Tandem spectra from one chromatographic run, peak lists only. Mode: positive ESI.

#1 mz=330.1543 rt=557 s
145.0719 22
186.0519 75
237.2943 12
255.2506 8
258.1991 29
268.2259 21
270.2365 30
272.0373 13
274.1484 11
294.1971 100
295.3274 18
311.2588 18
312.2680 57
313.2130 89

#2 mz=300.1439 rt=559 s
159.0876 4
186.0222 5
187.0056 4
239.1758 5
240.2137 8
241.2146 6
242.0299 7
244.1875 5
245.2148 5
254.1253 9
268.3132 5
282.3387 42
283.3430 100
284.0200 5

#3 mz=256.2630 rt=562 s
81.0896 8
88.0989 57
95.0839 18
100.1278 12
102.0750 100
116.1323 14
130.0647 7
141.9572 13
144.1192 6
191.0189 14
197.0430 8
200.2193 11
214.8874 14
239.2278 19

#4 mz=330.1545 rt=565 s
130.0734 9
145.1355 20
186.0816 90
237.1700 10
258.2373 14
268.3022 51
270.3385 46
271.2191 10
272.1769 18
294.2026 67
295.3192 12
311.2402 32
312.2726 50
313.3067 100

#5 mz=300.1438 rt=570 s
174.0741 4
178.1734 7
193.1711 5
199.0777 6
210.0371 4
214.8941 7
226.1207 5
230.2609 5
241.9885 12
244.2541 4
245.1920 11
281.2023 10
282.1635 38
283.1870 100

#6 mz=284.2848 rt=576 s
97.1031 2
150.1102 2
164.1615 3
178.2189 2
185.1959 2
192.2084 2
199.2111 4
213.2434 3
227.2185 3
248.2906 59
249.2442 6
266.2543 100
267.2633 9

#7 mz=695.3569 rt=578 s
184.0732 100
185.0769 9
304.2603 16
414.1608 7
457.1921 2

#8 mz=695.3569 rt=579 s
183.9970 52
185.0535 7
413.2067 13
414.1462 100
440.1922 5
621.4664 5
635.5062 7
637.3027 21
657.2764 5
659.1921 10
663.3782 4
676.7902 8
677.6588 8
678.4781 5

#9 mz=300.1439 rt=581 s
137.1239 6
180.1666 8
210.2633 10
226.2076 12
240.1610 6
241.9741 7
254.2218 6
257.2604 25
258.1947 10
270.1071 7
272.2040 8
281.0305 6
282.2855 100
283.3086 83

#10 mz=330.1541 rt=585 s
145.0709 11
186.0458 25
238.2692 5
268.2841 14
270.2856 16
272.0190 4
284.0500 9
285.2269 3
294.2127 10
295.1590 4
311.3086 6
312.2486 11
313.2675 17
330.1512 100

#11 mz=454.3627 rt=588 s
173.1054 19
227.1460 14
228.0259 11
244.1732 72
267.2365 14
312.2567 26
394.3949 14
395.9892 18
396.8390 17
412.3054 14
418.2112 19
436.3149 37
437.3691 45
454.3626 100

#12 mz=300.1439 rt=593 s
90.0910 1
255.2320 21
300.1447 100

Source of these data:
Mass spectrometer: LTQ Velos ETD
This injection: run type: pooled QC; method: lipidomics LC-MS/MS positive mode
Title: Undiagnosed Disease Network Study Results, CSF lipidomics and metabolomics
